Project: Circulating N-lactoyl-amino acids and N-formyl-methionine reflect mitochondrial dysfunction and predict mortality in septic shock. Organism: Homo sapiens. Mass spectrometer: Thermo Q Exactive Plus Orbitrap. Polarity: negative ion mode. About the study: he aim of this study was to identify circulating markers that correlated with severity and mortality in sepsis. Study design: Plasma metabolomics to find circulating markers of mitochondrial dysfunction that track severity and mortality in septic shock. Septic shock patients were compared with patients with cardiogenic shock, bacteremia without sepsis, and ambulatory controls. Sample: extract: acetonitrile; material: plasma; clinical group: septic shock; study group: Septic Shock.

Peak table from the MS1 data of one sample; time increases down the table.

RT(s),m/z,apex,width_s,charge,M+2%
232,588.238,2.2e5,5,-,-
232,343.995,2.1e5,10,-,-
232,267.124,2.1e5,5,-,-
232,222.968,2.1e5,11,-,-
232,303.050,2.0e5,6,-,-
232,832.305,1.6e5,7,-,-
232,235.069,1.5e5,8,-,-
232,166.984,1.5e5,13,-,-
232,110.025,1.4e5,12,-,-
232,489.152,1.4e5,10,-,-
232,169.834,1.3e5,15,-,-
232,343.140,1.3e5,5,-,-
232,286.772,1.2e5,11,-,-
232,302.644,1.2e5,7,-,-
232,117.929,1.1e5,15,-,-
232,282.778,9.6e4,12,-,-
232,379.141,9.0e4,7,-,-
232,398.104,8.3e4,7,-,-
232,157.037,7.4e4,10,-,-
232,757.272,7.3e4,5,-,-
232,221.034,7.2e4,7,-,-
232,359.135,7.2e4,17,-,-
232,301.052,5.2e4,7,-,-
233,116.929,9.3e5,21,-,-
233,269.067,7.2e5,5,-,-
233,308.078,6.9e5,5,-,-
233,152.884,6.5e5,11,-,-
233,194.906,6.2e5,15,-,-
233,150.887,5.7e5,12,-,-
233,132.900,4.8e5,7,-,-
233,201.027,4.5e5,13,-,-
233,98.967,3.8e5,17,-,-
233,307.119,3.6e5,6,-,-
233,210.842,3.5e5,11,-,-
233,522.260,3.3e5,10,-,-
233,270.798,3.0e5,12,3,-
233,208.845,2.9e5,11,-,-
233,266.804,2.8e5,11,-,-
233,276.978,2.7e5,16,-,-
233,158.021,2.6e5,12,-,-
233,219.037,2.4e5,8,-,-
233,154.881,2.0e5,12,-,-
233,381.132,2.0e5,9,-,-
233,212.840,2.0e5,11,-,-
233,580.219,1.8e5,5,-,-
233,521.203,1.8e5,5,-,-
233,491.168,1.5e5,10,-,-
233,285.146,1.4e5,5,-,-
233,548.265,1.3e5,7,-,-
233,99.020,1.3e5,39,-,-
233,153.869,1.2e5,6,-,-
233,670.722,1.2e5,5,-,-
233,524.257,1.1e5,10,-,-
233,582.216,1.1e5,5,-,-
233,476.183,1.1e5,10,-,-
233,200.986,1.0e5,11,-,-
233,273.092,9.5e4,19,-,-
233,275.036,9.3e4,11,-,-
233,138.890,8.4e4,5,-,-
233,469.245,8.4e4,5,-,-
233,186.077,8.0e4,9,-,-
233,239.129,7.9e4,7,-,-
233,355.104,7.7e4,9,-,-
233,471.260,7.6e4,5,-,-
233,155.866,7.4e4,6,-,-
233,95.014,7.3e4,6,-,-
233,168.858,6.8e4,9,-,-
233,171.832,6.1e4,10,-,-
233,224.819,5.4e4,10,-,-
233,228.813,4.8e4,8,-,-
234,199.038,7.4e5,6,-,-
234,561.247,5.4e5,5,-,-
234,225.113,5.0e5,5,-,-
234,251.129,5.0e5,9,1,-
234,268.801,4.7e5,11,-,-
234,173.004,2.9e5,8,-,-
234,201.035,2.8e5,5,-,-
234,566.334,2.1e5,5,-,-
234,294.113,2.0e5,9,-,-
234,298.166,1.9e5,4,-,-
234,467.229,1.8e5,5,-,-
234,284.775,1.6e5,12,-,-
234,130.957,1.4e5,25,-,-
234,295.121,1.4e5,4,-,-
234,326.760,1.3e5,11,-,-
234,229.048,1.1e5,6,-,-
234,272.795,1.1e5,10,-,-
234,611.344,1.0e5,5,-,-
234,175.001,9.2e4,8,-,-
234,226.816,8.9e4,9,-,-
234,324.763,8.0e4,9,-,-
234,176.961,6.6e4,5,-,-
234,166.861,6.0e4,9,-,-
234,330.754,5.9e4,6,-,-
235,203.051,5.8e5,9,-,-
235,197.808,3.6e5,16,-,-
235,220.065,3.1e5,4,-,-
235,195.811,2.5e5,18,-,-
235,199.805,1.6e5,18,-,-
235,269.051,1.3e5,11,-,-
235,189.041,1.0e5,4,-,-
235,233.103,8.5e4,5,-,-
235,329.153,6.5e4,14,-,-
235,113.036,5.5e4,17,-,-
235,214.837,4.4e4,6,-,-
237,229.145,7.5e5,5,-,-
237,325.081,5.1e5,9,1,24
237,328.757,1.0e5,10,-,-
237,583.230,6.6e4,6,-,-
237,191.073,6.3e4,5,-,-
237,236.953,5.4e4,11,-,-
237,134.047,3.8e4,10,-,-
238,160.062,5.4e5,5,-,-
238,84.951,5.2e5,14,-,-
238,140.913,1.3e5,11,-,-
238,184.062,1.1e5,5,-,-
238,142.910,9.1e4,10,-,-
238,441.213,7.0e4,5,-,-
238,699.353,5.8e4,6,-,-
238,330.138,4.9e4,8,-,-
238,170.057,4.6e4,8,-,-
238,228.132,4.0e4,9,-,-
239,99.045,7.1e5,5,-,-
239,172.098,2.2e5,6,-,-
239,236.057,1.5e5,6,-,-
239,116.072,2.9e4,8,-,-
240,131.071,6.2e5,6,-,-
240,175.098,5.5e5,8,1,-
240,74.962,8.9e4,6,-,-
240,118.970,6.0e4,9,-,-
240,223.039,4.7e4,6,-,-
240,123.056,3.2e4,8,-,-
240,113.061,2.9e4,6,-,-
240,212.887,2.9e4,6,-,-
240,76.959,2.9e4,5,-,-
242,230.997,9.2e5,6,-,-
242,209.013,2.9e5,6,-,-
242,119.947,2.5e5,23,-,-
242,99.007,1.2e5,11,-,-
242,252.979,1.1e5,6,-,-
242,250.982,9.7e4,7,-,-
242,181.009,4.8e4,5,-,-
242,105.038,4.4e4,9,-,-
242,209.934,3.9e4,5,-,-
242,223.020,3.6e4,5,-,-
243,319.000,3.0e5,8,-,-
243,378.956,1.2e5,5,-,-
243,282.990,1.0e5,5,-,-
243,376.959,1.0e5,6,-,-
243,127.001,9.5e4,11,-,-
243,109.041,7.9e4,27,-,-
243,148.040,4.5e4,9,-,-
244,539.250,7.2e5,6,1,-
244,390.159,4.7e5,6,2,-
244,239.059,4.5e5,6,-,-
244,263.038,4.0e5,8,-,-
244,285.086,3.1e5,8,-,-
244,116.051,2.9e5,6,-,-
244,429.154,2.6e5,5,-,-
244,308.078,2.5e5,5,-,-
244,182.032,2.4e5,25,-,-
244,487.113,2.1e5,5,-,-
244,320.997,1.9e5,6,-,-
244,204.080,1.4e5,7,-,-
244,407.173,1.4e5,5,-,-
244,232.976,1.3e5,7,-,-
244,757.273,8.2e4,6,-,-
245,302.110,7.2e5,5,-,-
245,147.030,5.4e5,9,-,-
245,325.096,5.3e5,7,-,-
245,323.081,4.0e5,7,-,-
245,277.015,2.9e5,7,-,-
245,277.074,2.7e5,6,-,-
245,129.019,2.4e5,7,-,-
245,283.030,1.9e5,8,-,-
245,363.166,1.8e5,5,-,-
245,259.013,1.7e5,14,-,-
245,283.118,1.5e5,5,-,-
246,171.027,7.2e5,10,-,-
246,270.976,7.1e5,9,-,-
246,273.986,6.6e5,7,-,-
246,315.042,5.2e5,11,-,-
246,260.082,5.1e5,7,-,-
246,233.067,3.7e5,6,-,-
246,263.092,3.6e5,5,-,-
246,165.069,3.6e5,7,-,-
246,280.084,2.9e5,6,-,-
246,390.144,2.8e5,6,-,-
246,235.045,2.6e5,8,-,-
246,274.003,2.5e5,6,-,-
246,371.105,2.3e5,11,-,-
246,196.008,2.3e5,7,-,-
246,238.055,1.9e5,10,-,-
246,356.070,1.8e5,7,-,-
246,72.009,1.5e5,17,-,-
246,259.130,1.4e5,3,-,-
246,283.012,1.4e5,6,-,-
246,272.989,1.3e5,7,-,-
246,274.985,1.3e5,7,-,-
246,276.085,1.3e5,8,-,-
246,149.993,1.2e5,9,-,-
246,292.996,1.2e5,9,-,-
246,220.022,1.2e5,7,-,-
246,200.048,9.3e4,7,-,-
246,276.077,9.2e4,7,-,-
248,163.061,9.6e5,8,-,-
248,185.076,9.0e5,6,-,-
248,328.141,8.1e5,5,-,-
248,227.032,7.5e5,5,-,-
248,261.007,7.4e5,5,-,-
248,357.067,7.1e5,7,-,-
248,360.077,7.0e5,6,-,-
248,174.037,6.8e5,10,-,-
248,71.014,6.2e5,7,-,-
248,93.039,6.0e5,6,-,-
248,253.093,5.6e5,7,-,-
248,222.030,5.4e5,10,1,34
248,74.024,5.4e5,6,-,-
248,256.103,5.0e5,6,-,-
248,160.040,3.5e5,10,-,-
248,246.075,3.5e5,10,-,-
248,287.990,3.2e5,10,-,-
248,291.000,2.9e5,8,-,-
248,146.061,2.6e5,7,-,-
248,89.484,2.5e5,6,-,-
248,275.114,2.5e5,5,-,-
248,359.081,2.3e5,6,-,-
248,88.569,2.3e5,8,-,-
248,269.979,2.3e5,6,-,-
248,92.518,2.2e5,7,-,-
248,115.921,2.1e5,14,-,-
248,358.078,1.9e5,5,-,-
248,153.042,1.9e5,3,-,-
248,148.991,1.8e5,9,-,-
248,361.088,1.5e5,7,-,-
248,156.013,1.1e5,19,-,-
248,493.147,9.4e4,15,-,-
248,442.142,9.1e4,15,-,-
248,490.183,9.1e4,14,-,-
248,234.049,8.5e4,12,-,-
248,451.137,8.3e4,8,-,-
248,523.219,8.3e4,6,-,-
249,196.082,8.3e5,5,-,-
249,118.031,6.3e5,9,-,-
249,309.086,5.2e5,7,-,-
249,115.021,5.0e5,10,-,-
249,566.240,4.6e5,6,-,-
249,351.133,2.4e5,6,-,-
249,91.555,2.3e5,7,-,-
249,311.083,2.1e5,3,-,-
249,88.568,2.1e5,9,-,-
249,334.043,2.0e5,10,-,-
249,144.045,1.8e5,8,-,-
249,265.036,1.8e5,5,-,-
249,285.146,1.5e5,8,-,-
249,289.986,1.5e5,9,-,-
249,146.966,1.4e5,14,-,-
249,117.034,1.4e5,9,-,-
249,217.012,1.3e5,6,-,-
249,272.623,8.9e4,9,-,-
249,279.989,8.2e4,8,-,-
250,214.077,9.6e5,5,-,-
250,389.152,7.8e5,6,2,-
250,185.043,7.3e5,9,-,-
250,218.064,6.4e5,5,-,-
250,215.054,5.9e5,6,-,-
250,158.082,5.4e5,10,-,-
250,627.375,4.7e5,8,1,-
250,229.069,3.8e5,3,-,-
250,103.075,3.5e5,7,-,-
250,233.060,3.3e5,5,-,-
250,103.052,2.5e5,3,-,-
250,103.028,2.4e5,3,-,-
250,114.024,1.8e5,9,-,-
250,107.051,1.8e5,3,-,-
251,471.245,2.4e5,3,-,-
251,331.033,2.0e5,12,-,-
251,286.067,9.7e4,8,-,-
252,280.071,7.2e5,6,-,-
252,244.094,4.6e5,7,-,-
252,154.062,2.6e5,7,-,-
252,282.068,2.4e5,6,-,-
252,427.218,2.2e5,5,-,-
252,132.027,1.2e5,6,-,-
252,135.971,4.2e4,21,-,-
253,221.006,6.8e5,7,-,-
253,383.192,3.6e5,6,-,-
253,100.004,9.6e4,56,-,-
253,74.962,8.8e4,9,-,-
253,118.041,6.5e4,20,-,-
253,156.965,6.4e4,9,-,-
253,265.075,5.6e4,9,-,-
255,159.077,8.3e5,5,-,-
255,133.051,7.5e5,6,-,-
255,208.935,6.4e5,19,-,-
255,190.072,4.7e5,5,-,-
255,339.166,3.3e5,4,-,-
255,210.932,2.7e5,19,-,-
255,129.019,2.7e5,6,-,-
255,223.098,2.6e5,6,-,-
255,173.057,2.1e5,5,-,-
255,99.009,1.8e5,5,-,-
255,280.097,1.6e5,8,-,-
255,185.022,1.5e5,8,-,-
255,98.967,1.3e5,19,-,-
255,250.981,1.2e5,6,-,-
255,273.171,1.2e5,5,-,-
255,250.073,1.0e5,6,-,-
255,174.017,1.0e5,4,-,-
255,84.009,9.9e4,24,-,-
255,177.016,9.9e4,9,-,-
255,117.929,9.1e4,23,-,-
255,121.944,8.1e4,6,-,-
255,270.050,8.1e4,5,-,-
255,294.156,8.0e4,5,-,-
255,187.019,6.2e4,5,-,-
255,209.934,6.0e4,7,-,-
255,102.038,5.0e4,30,-,-
255,419.229,4.9e4,7,-,-
255,227.202,4.3e4,48,-,-
256,212.090,6.8e5,7,1,-
256,186.077,3.9e5,6,-,-
256,182.049,2.2e5,5,-,-
256,170.080,2.1e5,6,-,-
256,229.048,1.3e5,7,-,-
256,295.140,1.2e5,4,-,-
256,553.229,1.2e5,5,-,-
256,252.083,1.1e5,5,-,-
256,228.064,1.1e5,6,-,-
256,226.075,8.1e4,5,-,-
256,239.129,8.1e4,7,-,-
256,279.233,7.5e4,12,-,-
256,92.975,7.4e4,51,-,-
256,231.045,6.8e4,5,-,-
256,145.051,6.8e4,13,-,-
256,140.986,5.6e4,9,-,-
256,127.040,5.3e4,11,-,-
256,180.041,5.3e4,5,-,-
256,398.105,4.9e4,8,-,-
256,122.036,4.7e4,7,-,-
257,233.078,8.0e5,7,1,-
257,186.052,6.4e5,5,-,-
257,143.046,5.7e5,6,-,-
257,296.074,3.6e5,7,-,-
257,304.122,1.9e5,6,-,-
257,219.087,1.8e5,7,-,-
257,302.110,1.4e5,8,2,-
257,302.055,7.3e4,4,-,-
257,115.051,7.2e4,7,-,-
257,203.093,5.4e4,11,-,-
258,210.088,7.4e5,6,1,-
258,301.021,6.0e5,6,1,29
258,91.051,4.8e5,5,-,-
258,103.015,2.9e5,5,-,-
258,172.958,2.4e5,8,-,-
258,166.984,1.3e5,9,-,-
258,407.069,1.2e5,5,-,-
258,475.136,1.2e5,4,-,-
258,317.039,6.6e4,6,-,-
258,122.024,6.3e4,13,-,-
259,487.132,7.8e5,5,1,-
259,265.044,6.3e5,7,-,-
259,306.058,4.9e5,7,1,-
259,253.108,3.5e5,6,-,-
259,294.113,3.4e5,8,2,-
259,509.114,2.7e5,5,-,-
259,325.065,2.4e5,7,1,-
259,327.024,2.4e5,7,-,-
259,244.060,2.2e5,6,-,-
259,200.104,1.9e5,12,-,-
259,574.092,1.6e5,5,-,-
259,175.098,1.6e5,8,-,-
259,347.047,1.3e5,6,-,-
259,220.063,1.1e5,11,-,-
259,201.088,1.1e5,5,-,-
259,328.040,1.1e5,7,-,-
259,279.039,1.1e5,5,-,-
259,383.024,9.5e4,6,-,-
259,231.068,8.9e4,5,-,-
259,327.045,8.2e4,5,-,-
259,363.105,8.1e4,7,-,-
259,589.232,7.7e4,7,-,-
259,329.021,7.0e4,5,-,-
259,360.998,5.6e4,6,-,-
259,159.103,4.8e4,39,-,-
259,342.988,4.4e4,6,-,-
260,362.084,8.0e5,5,-,-
260,227.129,3.7e5,11,1,-
260,350.039,2.6e5,7,-,-
260,124.023,1.8e5,6,-,-
260,168.012,1.6e5,5,-,-
260,412.039,1.6e5,7,-,-
260,449.068,1.6e5,6,-,-
260,143.108,9.9e4,53,-,-
260,416.011,9.0e4,7,-,-
260,394.028,8.9e4,6,-,-
260,410.060,7.5e4,7,-,-
260,434.021,6.2e4,5,-,-
260,368.050,5.3e4,7,-,-
260,304.614,3.9e4,5,-,-
